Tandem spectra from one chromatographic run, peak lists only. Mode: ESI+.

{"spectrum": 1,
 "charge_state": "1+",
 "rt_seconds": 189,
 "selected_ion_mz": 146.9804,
 "peaks": [[123.964,100],[124.015,92],[84.960,24],[88.953,22],[122.019,19],[64.928,15],[142.026,14],[97.008,11],[118.065,9],[123.022,7],[128.071,4],[146.981,4],[102.970,3],[106.963,3],[86.956,3],[120.981,3],[81.034,2],[143.997,2]]}

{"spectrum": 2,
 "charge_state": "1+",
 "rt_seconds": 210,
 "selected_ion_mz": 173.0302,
 "peaks": [[150.014,100],[122.019,63],[148.977,17],[132.004,15],[99.003,10],[130.967,7],[149.941,4],[125.961,3],[107.951,3],[130.039,3],[89.940,2]]}

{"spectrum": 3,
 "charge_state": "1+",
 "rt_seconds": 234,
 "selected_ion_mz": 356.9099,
 "peaks": [[90.977,100],[220.935,62],[288.921,13],[170.932,6],[100.049,6],[64.919,5]]}

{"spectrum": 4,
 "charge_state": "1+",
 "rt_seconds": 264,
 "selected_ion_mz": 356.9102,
 "peaks": [[90.977,100],[220.935,54],[288.922,22],[169.975,4],[218.874,4],[192.063,4],[115.109,4],[308.762,4],[273.315,4],[194.159,4],[106.940,4],[215.103,4],[66.921,3],[92.869,3]]}

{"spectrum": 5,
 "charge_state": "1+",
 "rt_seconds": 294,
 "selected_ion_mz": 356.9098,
 "peaks": [[90.977,100],[220.935,64],[288.922,16],[259.198,4],[198.925,3]]}

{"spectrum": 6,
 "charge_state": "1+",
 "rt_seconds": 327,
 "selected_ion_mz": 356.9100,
 "peaks": [[90.977,100],[220.935,54],[288.921,18],[158.964,4],[312.273,2],[280.281,2],[107.993,2],[223.806,2],[83.889,2],[62.008,2]]}

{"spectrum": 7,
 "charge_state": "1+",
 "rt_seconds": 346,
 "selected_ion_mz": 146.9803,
 "peaks": [[123.964,100],[124.015,20],[64.928,16],[105.954,7],[146.980,5],[142.025,4],[84.960,4]]}

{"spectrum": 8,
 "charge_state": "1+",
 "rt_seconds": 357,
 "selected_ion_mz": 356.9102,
 "peaks": [[90.977,100],[220.935,57],[288.922,20],[158.964,2],[334.206,2],[308.114,2]]}

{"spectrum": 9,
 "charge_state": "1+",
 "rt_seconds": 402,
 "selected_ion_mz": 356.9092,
 "peaks": [[90.977,100],[220.935,60],[288.920,21],[309.896,3],[264.268,2],[287.984,2],[320.164,2],[154.835,2],[290.937,2],[113.084,2]]}

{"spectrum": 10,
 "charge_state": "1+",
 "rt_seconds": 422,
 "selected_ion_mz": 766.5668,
 "peaks": [[184.073,100],[86.097,25],[146.982,13],[71.086,5],[185.077,4],[95.086,4],[515.620,4],[524.148,3],[81.070,3],[168.056,3],[57.071,3],[85.101,3],[239.277,3],[97.101,3],[109.101,3],[89.996,3],[83.086,3]]}

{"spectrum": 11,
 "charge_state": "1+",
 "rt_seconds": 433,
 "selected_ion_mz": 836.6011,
 "peaks": [[184.073,100],[86.097,28],[146.982,19],[185.077,6],[125.000,5],[653.597,4],[186.078,3],[652.597,3],[71.073,2],[95.085,2],[87.100,2]]}

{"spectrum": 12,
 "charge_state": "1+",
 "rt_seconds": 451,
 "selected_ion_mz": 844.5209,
 "peaks": [[86.097,100],[184.074,60],[162.956,55],[146.981,31],[71.073,6],[81.070,4],[104.107,4],[504.345,4],[462.476,4],[388.776,3],[270.243,3],[135.117,3],[57.070,3],[812.892,3],[205.124,3],[102.967,3]]}

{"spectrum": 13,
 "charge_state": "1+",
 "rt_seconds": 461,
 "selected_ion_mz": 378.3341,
 "peaks": [[378.335,100],[184.073,12],[169.950,3],[159.056,2],[83.118,2],[77.012,2]]}

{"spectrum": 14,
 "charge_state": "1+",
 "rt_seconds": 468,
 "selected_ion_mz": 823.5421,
 "peaks": [[184.073,100],[86.097,30],[146.982,19],[125.000,6],[162.956,5],[185.077,5]]}

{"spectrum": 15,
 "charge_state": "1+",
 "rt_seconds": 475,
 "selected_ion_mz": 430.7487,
 "peaks": [[90.977,100],[158.964,56],[226.952,50],[86.097,40],[184.074,12],[163.015,7],[383.167,6],[384.166,4],[125.000,4],[213.959,4],[311.916,4],[419.258,3],[230.185,3],[344.795,3],[311.018,3],[154.016,3],[57.070,3]]}

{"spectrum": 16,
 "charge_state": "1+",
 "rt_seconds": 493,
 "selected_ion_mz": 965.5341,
 "peaks": [[146.982,100],[86.096,63],[184.074,12],[373.912,8],[562.223,8],[625.353,8],[269.792,8],[601.168,8],[56.023,6],[71.953,6]]}

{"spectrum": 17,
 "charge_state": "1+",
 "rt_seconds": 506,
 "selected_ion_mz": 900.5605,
 "peaks": [[184.073,100],[146.982,48],[86.096,32],[649.521,4],[71.086,4],[185.077,4],[775.449,3],[57.070,3],[81.070,3],[104.107,3],[445.299,3],[91.054,3],[109.101,2]]}

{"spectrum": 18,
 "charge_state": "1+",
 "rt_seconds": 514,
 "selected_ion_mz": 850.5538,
 "peaks": [[184.073,100],[146.982,66],[86.096,44],[599.500,8],[782.565,6],[81.070,4],[185.078,4],[95.086,3],[577.512,3],[124.999,3],[71.086,2],[57.070,2],[93.070,2],[104.107,2]]}

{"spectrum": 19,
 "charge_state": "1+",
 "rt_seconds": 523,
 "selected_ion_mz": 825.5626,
 "peaks": [[184.073,100],[86.096,19],[146.982,10],[185.077,8],[162.956,5],[125.000,4],[104.107,3]]}

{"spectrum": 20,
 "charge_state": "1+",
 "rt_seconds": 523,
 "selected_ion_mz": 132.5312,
 "peaks": [[88.004,100],[89.002,91],[97.010,75],[98.007,71],[115.964,29],[117.959,22],[86.097,17],[90.001,7],[100.014,7],[116.972,6],[99.006,6],[101.011,6],[118.967,6],[107.012,5],[106.015,5],[112.018,5],[111.020,5],[78.999,2]]}

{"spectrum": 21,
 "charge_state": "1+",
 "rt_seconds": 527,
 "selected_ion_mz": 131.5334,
 "peaks": [[88.004,100],[97.010,76],[115.964,26],[89.002,19],[98.007,14],[86.097,9],[87.004,8],[116.972,6],[106.015,5],[117.959,5],[111.020,4],[100.014,4],[113.964,3],[78.999,2]]}

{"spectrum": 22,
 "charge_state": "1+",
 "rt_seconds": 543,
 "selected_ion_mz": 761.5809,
 "peaks": [[184.073,100],[185.077,24],[186.078,12],[86.097,12],[125.000,6],[60.081,3],[87.100,2]]}

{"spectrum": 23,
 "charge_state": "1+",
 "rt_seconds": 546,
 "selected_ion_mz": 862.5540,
 "peaks": [[184.073,100],[146.982,24],[86.097,22],[125.000,5],[81.070,2]]}

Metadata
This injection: a blank or control run
